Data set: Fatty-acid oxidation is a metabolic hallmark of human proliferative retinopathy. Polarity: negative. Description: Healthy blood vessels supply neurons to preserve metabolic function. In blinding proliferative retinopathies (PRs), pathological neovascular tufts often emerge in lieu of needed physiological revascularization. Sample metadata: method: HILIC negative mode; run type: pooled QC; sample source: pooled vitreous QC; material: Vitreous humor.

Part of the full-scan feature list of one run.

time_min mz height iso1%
3.88 581.044 5.4e5 -
3.88 74.025 3.0e5 -
3.88 551.359 2.3e5 -
3.88 303.005 2.0e5 -
3.89 211.020 3.6e5 -
3.89 162.920 2.9e5 -
3.89 418.041 2.9e5 -
3.89 88.040 2.5e5 -
3.89 293.023 3.1e5 -
3.89 254.034 3.0e5 -
3.89 160.911 2.4e5 -
3.89 663.048 2.0e5 -
3.89 250.081 1.8e5 -
3.89 485.024 1.4e5 -
3.90 439.019 3.1e5 -
3.90 500.043 1.5e5 -
3.90 275.012 8.2e5 -
3.90 365.045 5.7e5 -
3.90 357.016 5.4e5 -
3.90 364.979 4.8e5 -
3.90 402.975 2.1e5 -
3.90 529.050 2.0e5 -
3.90 242.065 1.7e5 -
3.91 192.931 5.7e5 -
3.91 190.933 5.2e5 -
3.91 447.048 3.4e5 -
3.91 608.991 2.3e5 -
3.91 94.925 1.6e6 -
3.91 444.985 7.4e5 -
3.91 161.994 5.0e5 -
3.91 168.078 4.2e5 -
3.91 503.279 2.8e5 -
3.91 446.982 2.6e5 -
3.91 489.282 1.9e5 -
3.91 463.266 1.6e5 -
3.91 557.000 1.6e5 -
3.91 100.497 1.5e5 -
3.91 403.022 1.5e5 -
3.91 484.977 1.4e5 -
3.91 157.012 1.6e6 -
3.91 362.982 1.5e6 12
3.91 282.976 6.3e5 -
3.91 129.017 6.0e5 -
3.91 193.010 5.3e5 -
3.91 320.971 3.3e5 -
3.91 394.990 2.8e5 -
3.91 475.284 2.3e5 -
3.91 517.294 2.3e5 -
3.91 501.299 2.2e5 -
3.91 321.018 1.8e5 -
3.91 111.006 1.7e5 -
3.91 598.397 1.7e5 -
3.91 239.015 1.6e5 -
3.91 553.338 1.6e5 -
3.91 164.464 1.4e5 -
3.92 198.976 1.3e6 -
3.92 283.041 6.3e5 -
3.92 526.988 3.7e5 -
3.92 256.532 3.7e5 -
3.92 474.996 3.3e5 -
3.92 395.055 2.8e5 -
3.92 100.934 2.7e5 -
3.92 172.599 1.6e5 -
3.92 108.991 1.6e5 -
3.92 689.417 1.6e5 -
3.92 597.366 1.5e5 -
3.92 515.323 1.6e6 24
3.92 555.356 1.3e6 27
3.92 143.032 1.0e6 -
3.92 529.338 8.5e5 26
3.92 313.052 8.4e5 -
3.92 567.356 6.2e5 31
3.92 498.297 5.4e5 18
3.92 392.993 5.2e5 -
3.92 174.002 4.4e5 -
3.92 557.335 4.1e5 -
3.92 169.990 3.8e5 -
3.92 583.351 3.4e5 -
3.92 472.282 2.8e5 -
3.92 241.031 2.8e5 -
3.92 250.968 2.2e5 -
3.92 329.128 2.2e5 -
3.92 725.393 1.7e5 -
3.92 332.971 1.7e5 -
3.92 256.539 1.6e5 -
3.92 502.943 1.6e5 -
3.92 322.968 1.5e5 -
3.92 499.281 1.5e5 -
3.93 524.312 6.4e5 -
3.93 571.351 3.4e5 -
3.93 269.088 3.4e5 -
3.93 368.948 3.1e5 -
3.93 538.326 2.9e5 -
3.93 522.297 2.7e5 -
3.93 581.371 2.6e5 -
3.93 473.265 2.3e5 -
3.93 312.986 2.3e5 -
3.93 604.896 2.2e5 -
3.93 512.312 2.1e5 -
3.93 162.996 1.8e5 -
3.93 74.962 1.6e5 -
3.93 143.021 1.6e6 -
3.93 277.005 3.1e5 -
3.93 346.901 2.2e5 -
3.93 370.945 2.0e5 -
3.93 540.307 1.8e5 -
3.94 137.024 1.1e6 7
3.94 102.957 3.6e5 -
3.94 420.941 2.5e5 -
3.94 422.938 2.2e5 -
3.94 281.982 2.1e5 -
3.94 165.042 2.0e5 -
3.94 310.989 6.7e5 -
3.94 338.938 6.3e5 -
3.94 340.935 5.1e5 -
3.94 256.934 4.9e5 -
3.94 316.890 3.9e5 -
3.94 174.931 3.2e5 -
3.94 176.928 2.3e5 -
3.94 296.927 1.8e5 -
3.94 294.843 1.6e5 -
3.94 226.924 1.6e5 -
3.94 396.896 1.5e5 -
3.94 151.007 4.2e5 -
3.94 228.986 4.2e5 -
3.94 144.067 3.9e5 -
3.94 214.079 1.6e5 -
3.94 318.953 1.6e5 -
3.95 141.012 1.1e6 -
3.95 258.931 3.3e5 -
3.95 344.904 2.9e5 -
3.95 234.887 2.6e5 -
3.95 292.846 4.5e5 -
3.95 210.088 4.3e5 -
3.95 322.856 3.8e5 -
3.95 264.897 3.8e5 -
3.95 314.893 3.7e5 -
3.95 206.939 3.5e5 -
3.95 290.848 2.8e5 -
3.95 232.890 2.5e5 -
3.95 288.942 2.4e5 -
3.95 292.989 1.6e5 -
3.95 266.894 1.5e5 -
3.96 197.808 1.0e6 -
3.96 136.892 7.2e5 -
3.96 199.805 5.6e5 -
3.96 160.999 4.8e5 -
3.96 263.104 4.4e5 -
3.96 164.836 4.2e5 -
3.96 177.023 4.1e5 -
3.96 286.945 3.6e5 -
3.96 320.859 3.6e5 -
3.96 74.025 3.6e5 -
3.96 88.040 2.5e5 -
3.96 135.895 2.2e5 -
3.96 290.991 2.2e5 -
3.96 256.077 2.1e5 -
3.96 324.853 2.1e5 -
3.96 316.956 1.9e5 -
3.96 250.835 1.9e5 -
3.96 163.025 1.9e5 -
3.96 380.815 1.6e5 -
3.96 468.327 1.2e6 31
3.96 195.811 8.9e5 -
3.96 205.017 8.3e5 -
3.96 145.014 8.0e5 -
3.96 254.080 6.2e5 -
3.96 444.674 5.1e5 -
3.96 262.900 4.1e5 -
3.96 257.819 3.4e5 -
3.96 132.996 3.4e5 -
3.96 240.984 2.9e5 -
3.96 339.034 2.7e5 -
3.96 560.593 2.5e5 -
3.96 163.061 2.2e5 -
3.96 562.590 2.1e5 -
3.96 167.837 1.9e5 -
3.96 202.072 1.9e5 -
3.96 209.057 1.8e5 -
3.96 169.834 1.7e5 -
3.96 242.176 1.6e5 -
3.97 204.942 6.1e5 -
3.97 190.044 4.9e5 -
3.97 502.632 4.1e5 -
3.97 446.671 3.2e5 -
3.97 504.630 3.1e5 -
3.97 210.974 3.0e5 -
3.97 250.037 2.2e5 -
3.97 558.595 2.2e5 -
3.97 92.032 1.5e5 -
3.97 506.627 1.6e5 -
3.98 388.713 2.7e5 -
3.98 258.997 2.6e5 -
3.98 224.948 2.5e5 -
3.98 326.760 1.1e6 -
3.98 386.716 4.7e5 -
3.98 500.636 2.7e5 -
3.98 382.722 2.5e5 -
3.98 179.055 2.0e5 -
3.98 126.020 1.3e6 -
3.99 212.839 1.3e6 -
3.99 330.754 4.7e5 -
3.99 214.837 3.0e5 -
3.99 87.009 1.3e6 -
3.99 328.757 8.1e5 -
3.99 384.719 5.6e5 -
3.99 442.677 4.8e5 -
3.99 71.014 4.2e5 -
3.99 212.002 2.9e5 -
3.99 94.928 2.6e5 -
3.99 125.001 2.4e5 -
4.00 272.795 9.5e5 -
4.00 274.792 2.5e5 -
4.00 138.875 2.4e5 -
4.00 262.060 2.3e5 -
4.00 309.082 2.0e5 -
4.00 324.763 5.2e5 -
4.00 117.056 3.5e5 -
4.00 666.980 2.7e5 -
4.00 337.096 2.4e5 -
4.00 264.942 2.4e5 -
4.00 526.966 1.9e5 -
4.01 85.361 2.3e5 -
4.01 83.657 1.8e5 -
4.01 143.035 5.1e5 -
4.01 263.846 3.0e5 -
4.01 150.023 2.7e5 -
4.01 270.976 4.7e5 -
4.01 415.074 4.7e5 -
4.01 147.030 3.1e5 -
4.01 174.017 2.6e5 -
4.01 111.009 2.5e5 -
4.01 161.046 1.4e5 -
4.02 116.035 7.6e5 -
4.02 227.968 6.1e5 -
4.02 195.033 4.1e5 -
4.02 99.009 3.3e5 -
4.02 261.849 2.1e5 -
4.02 190.072 2.6e5 -
4.02 429.090 2.5e5 -
4.02 244.762 1.6e5 -
4.02 75.068 1.5e5 -
4.03 129.019 1.2e6 -
4.03 82.030 9.0e5 -
4.03 206.935 2.4e5 -
4.03 236.572 2.3e5 -
4.03 340.923 1.6e5 -
4.03 424.852 1.6e5 -
4.03 200.556 1.5e5 -
4.03 240.984 4.8e5 -
4.03 149.991 3.2e5 -
4.03 115.021 2.5e5 -
4.03 265.843 1.5e5 -
4.03 85.030 1.5e5 -
4.03 100.040 1.5e5 -
4.03 315.002 1.4e5 -
4.04 376.967 1.0e6 19
4.04 286.935 8.3e5 -
4.04 207.884 2.9e5 -
4.04 156.878 2.6e5 -
4.04 145.034 2.5e5 -
4.04 311.894 2.3e5 -
4.04 163.007 2.2e5 -
4.04 210.939 1.5e5 -
4.04 227.973 1.5e5 -
4.04 358.957 1.5e5 -
4.04 472.900 1.4e5 -
4.04 214.082 1.4e5 -
4.04 119.035 1.4e6 -
4.04 341.001 1.2e6 6
4.04 142.973 1.0e6 -
4.04 128.892 9.6e5 -
4.04 318.962 6.0e5 -
4.04 305.945 5.7e5 -
4.04 187.073 5.0e5 -
4.04 228.965 4.0e5 -
4.04 306.944 3.7e5 -
4.04 83.014 3.0e5 -
4.04 130.981 2.3e5 -
4.04 418.978 1.9e5 -
4.04 322.957 1.9e5 -
4.04 293.891 1.8e5 -
4.04 313.891 1.6e5 -
4.04 403.020 1.6e5 -
4.04 312.899 1.5e5 -
4.05 310.902 1.0e6 -
4.05 292.892 7.6e5 -
4.05 94.922 4.7e5 -
4.05 99.227 2.5e5 -
4.05 87.209 2.4e5 -
4.05 90.896 2.3e5 -
4.05 260.887 1.4e5 -
4.05 140.976 1.5e6 -
4.05 424.880 1.5e5 -
4.06 146.046 1.4e6 -
4.06 366.910 3.1e5 -
4.06 258.890 2.4e5 -
4.06 361.939 1.8e5 -
4.06 245.078 1.7e5 -
4.07 378.929 2.3e5 -
4.07 108.920 2.2e5 -
4.07 328.923 1.7e5 -
4.07 359.461 1.5e5 -
4.07 253.935 2.3e5 -
4.07 74.940 2.2e5 -
4.08 87.973 9.7e5 -
4.08 195.976 9.4e5 -
4.08 200.932 9.0e5 -
4.08 193.979 7.0e5 -
4.08 89.970 6.9e5 -
4.08 198.935 6.9e5 -
4.08 205.887 4.7e5 -
4.08 123.949 4.3e5 -
4.08 128.905 3.8e5 -
4.08 203.890 3.6e5 -
4.08 306.938 2.4e5 -
4.08 248.979 1.9e5 -
4.08 127.943 1.7e5 -
4.08 303.980 1.6e5 -
4.08 330.962 1.5e5 -
4.08 331.961 1.4e5 -
4.08 467.945 1.4e5 -
4.08 128.892 1.0e6 -
4.08 144.970 5.2e5 -
4.08 359.942 1.8e5 -
4.08 360.940 1.5e5 -
4.08 202.929 4.6e5 -
4.08 90.993 2.3e5 -
4.08 370.869 2.1e5 -
4.08 147.928 1.8e5 -
4.09 119.035 1.2e6 -
4.09 70.946 1.0e6 -
4.09 125.946 4.3e5 -
4.09 197.973 4.2e5 -
4.09 308.935 2.5e5 -
4.09 168.963 2.3e5 -
4.09 255.932 1.8e5 -
4.09 251.938 1.7e5 -
4.09 72.943 1.1e6 -
4.09 174.955 4.8e5 -
4.09 155.947 2.6e5 -
4.09 106.923 2.3e5 -
4.10 186.974 1.2e6 -
4.10 133.051 5.1e5 -
4.10 258.921 4.1e5 -
4.10 152.996 3.4e5 -
4.10 300.040 2.8e5 -
4.10 156.944 1.7e5 -
4.10 358.462 1.5e5 -
4.10 95.976 1.4e5 -
4.10 217.083 8.6e5 12
4.10 173.958 7.2e5 17
4.10 268.901 6.0e5 -
4.10 233.924 5.4e5 -
4.10 146.867 4.2e5 -
4.10 364.889 1.8e5 -
4.11 292.946 3.1e5 -
4.11 310.912 2.1e5 -
4.11 234.922 4.3e5 -
4.11 246.940 3.8e5 -
4.11 130.902 3.6e5 -
4.11 270.898 2.7e5 -
4.11 141.010 2.2e5 -
4.11 187.973 1.9e5 -
4.11 98.025 1.7e5 -
4.11 212.065 1.6e5 -
4.12 103.040 1.3e6 7
4.12 73.029 1.8e5 -
4.12 144.870 4.1e5 -
4.12 147.049 2.6e5 -
4.12 252.942 4.2e5 -
4.12 212.936 1.5e5 -
4.13 128.892 1.4e6 -
4.13 94.928 4.0e5 -
4.13 276.932 2.0e5 -
4.13 250.945 9.6e5 -
4.13 330.919 3.3e5 29
4.14 312.909 4.3e5 21
4.14 192.921 2.8e5 -
4.14 446.239 1.7e5 -
4.14 214.969 7.9e5 -
4.14 190.924 7.1e5 -
4.14 74.025 3.7e5 -
4.14 131.890 2.1e5 -
4.14 251.945 1.6e5 -
4.14 468.242 1.6e5 -
4.15 128.892 1.5e6 -
4.15 487.284 1.4e6 -
4.15 267.110 3.2e5 -
4.15 198.955 2.8e5 -
4.15 419.210 2.1e5 -
4.15 388.132 1.5e5 -
4.15 462.271 1.4e5 -
4.15 132.886 5.8e5 9
4.15 470.257 4.7e5 33
4.15 287.912 4.0e5 -
4.15 145.062 2.2e5 -
4.15 277.052 1.4e5 -
4.15 130.889 1.5e6 -
4.15 127.001 1.4e6 -
